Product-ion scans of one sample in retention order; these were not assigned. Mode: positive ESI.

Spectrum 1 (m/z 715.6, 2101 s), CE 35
m/z (Th)   INTENSITY
=====================
534.4      17
535.5      5
552.1      4
573.4      8
574.6      3
575.7      5
696.4      100
697.4      35

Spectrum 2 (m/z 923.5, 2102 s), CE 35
m/z (Th)   INTENSITY
=====================
281.2      2
295.1      2
365.4      5
395.6      2
405.4      25
423.4      100
424.5      7
441.5      10
548.6      2
549.2      9
550.3      2
567.0      55
568.3      3
581.4      79
582.4      8
585.0      2
599.4      22
617.2      2
725.1      75
726.2      7
743.1      21
760.9      2

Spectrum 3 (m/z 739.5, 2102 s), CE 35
m/z (Th)   INTENSITY
=====================
304.5      2
306.3      3
597.5      100
598.5      43
599.5      6

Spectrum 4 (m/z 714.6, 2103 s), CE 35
m/z (Th)   INTENSITY
=====================
516.5      2
534.5      17
552.3      2
573.5      9
574.6      3
696.4      100

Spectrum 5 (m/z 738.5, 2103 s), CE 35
m/z (Th)   INTENSITY
=====================
304.3      2
306.3      3
597.5      100
598.6      29

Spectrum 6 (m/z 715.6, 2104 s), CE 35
m/z (Th)   INTENSITY
=====================
534.4      17
535.4      4
552.2      5
573.5      9
574.5      4
575.5      5
696.4      100
697.4      37

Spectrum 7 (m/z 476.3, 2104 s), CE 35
m/z (Th)   INTENSITY
=====================
335.3      100
336.3      15
458.2      3

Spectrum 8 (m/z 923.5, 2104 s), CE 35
m/z (Th)   INTENSITY
=====================
365.4      7
403.3      2
404.8      4
405.4      12
423.4      100
424.3      7
441.3      9
548.6      3
549.3      7
567.0      40
581.3      76
582.4      6
599.3      23
662.9      2
725.1      62
726.2      6
743.2      17
760.9      4

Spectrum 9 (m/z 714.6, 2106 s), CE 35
m/z (Th)   INTENSITY
=====================
516.6      3
534.4      16
552.0      3
573.5      8
574.6      3
696.4      100

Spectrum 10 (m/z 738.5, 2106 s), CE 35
m/z (Th)   INTENSITY
=====================
304.5      2
306.4      3
597.5      100
598.5      32

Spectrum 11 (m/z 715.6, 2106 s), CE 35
m/z (Th)   INTENSITY
=====================
516.5      2
534.4      15
535.4      5
552.1      3
573.5      8
574.6      4
575.5      5
696.4      100
697.4      34

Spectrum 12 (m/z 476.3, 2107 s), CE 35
m/z (Th)   INTENSITY
=====================
335.3      100
336.3      15
458.2      4

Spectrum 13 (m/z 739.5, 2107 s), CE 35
m/z (Th)   INTENSITY
=====================
304.5      3
306.4      2
597.5      100
598.5      39
599.5      7

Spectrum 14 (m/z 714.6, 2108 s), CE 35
m/z (Th)   INTENSITY
=====================
516.6      3
534.5      16
552.1      2
573.5      9
574.6      3
696.4      100

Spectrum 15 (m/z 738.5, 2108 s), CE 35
m/z (Th)   INTENSITY
=====================
304.5      4
597.4      100
598.5      37

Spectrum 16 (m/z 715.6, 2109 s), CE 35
m/z (Th)   INTENSITY
=====================
534.3      18
535.5      4
552.1      5
573.5      10
574.5      4
575.5      4
696.4      100
697.4      36

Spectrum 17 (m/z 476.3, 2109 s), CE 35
m/z (Th)   INTENSITY
=====================
304.4      4
335.3      100
336.4      18
458.3      4

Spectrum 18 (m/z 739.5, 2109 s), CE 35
m/z (Th)   INTENSITY
=====================
304.4      2
597.5      100
598.5      37
599.6      7

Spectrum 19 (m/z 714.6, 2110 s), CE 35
m/z (Th)   INTENSITY
=====================
516.6      3
534.5      16
552.1      3
573.5      9
574.6      3
696.4      100

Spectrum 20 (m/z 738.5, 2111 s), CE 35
m/z (Th)   INTENSITY
=====================
304.3      3
306.4      2
597.5      100
598.5      36

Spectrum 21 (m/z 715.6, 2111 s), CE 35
m/z (Th)   INTENSITY
=====================
534.4      15
535.5      5
552.1      4
573.5      8
574.5      3
575.6      5
696.4      100
697.4      37

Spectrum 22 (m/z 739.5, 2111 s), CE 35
m/z (Th)   INTENSITY
=====================
304.4      2
306.4      2
597.4      100
598.5      39
599.6      6

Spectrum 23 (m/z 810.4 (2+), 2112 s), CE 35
m/z (Th)   INTENSITY
=====================
308.2      3
666.1      18
667.0      3
671.6      4
680.1      64
681.1      13
722.7      14
723.6      3
727.7      6
728.6      3
736.6      100
737.5      14
738.1      5
788.0      11
788.6      7
789.4      3
792.8      4
793.6      6
794.7      3
994.5      6
995.5      3
1065.6     9
1066.7     5
1164.6     19
1165.6     11
1166.6     4
1221.7     10
1222.7     6

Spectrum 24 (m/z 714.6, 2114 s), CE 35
m/z (Th)   INTENSITY
=====================
516.5      2
534.4      16
552.2      2
573.4      10
574.4      3
696.4      100

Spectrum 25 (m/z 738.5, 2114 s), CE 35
m/z (Th)   INTENSITY
=====================
306.3      2
597.4      100
598.6      35

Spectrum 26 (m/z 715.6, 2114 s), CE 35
m/z (Th)   INTENSITY
=====================
534.4      17
535.4      5
552.2      4
573.5      8
574.5      3
575.6      4
696.4      100
697.5      37

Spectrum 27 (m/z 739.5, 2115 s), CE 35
m/z (Th)   INTENSITY
=====================
597.5      100
598.5      42
599.5      7

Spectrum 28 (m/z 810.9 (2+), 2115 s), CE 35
m/z (Th)   INTENSITY
=====================
308.3      3
666.1      17
667.0      5
680.1      47
680.9      11
681.6      3
714.1      2
722.7      16
723.8      2
727.7      3
728.4      2
736.6      100
737.6      20
788.2      16
789.1      4
792.7      3
793.4      6
794.0      3
794.6      3
994.4      4
995.6      3
1065.6     9
1066.5     5
1164.6     17
1165.5     11
1166.6     4
1221.6     8
1222.6     4

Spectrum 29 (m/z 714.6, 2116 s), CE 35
m/z (Th)   INTENSITY
=====================
516.5      3
534.4      16
552.1      2
573.5      9
574.5      2
696.4      100

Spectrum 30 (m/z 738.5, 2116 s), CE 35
m/z (Th)   INTENSITY
=====================
597.5      100
598.5      35

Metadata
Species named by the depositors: Glycine max
Mass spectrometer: LTQ-FT (Thermo Fisher Scientific)
This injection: cultivar: Tanbakuro; tissue: green seed; organism: Glycine max
Project: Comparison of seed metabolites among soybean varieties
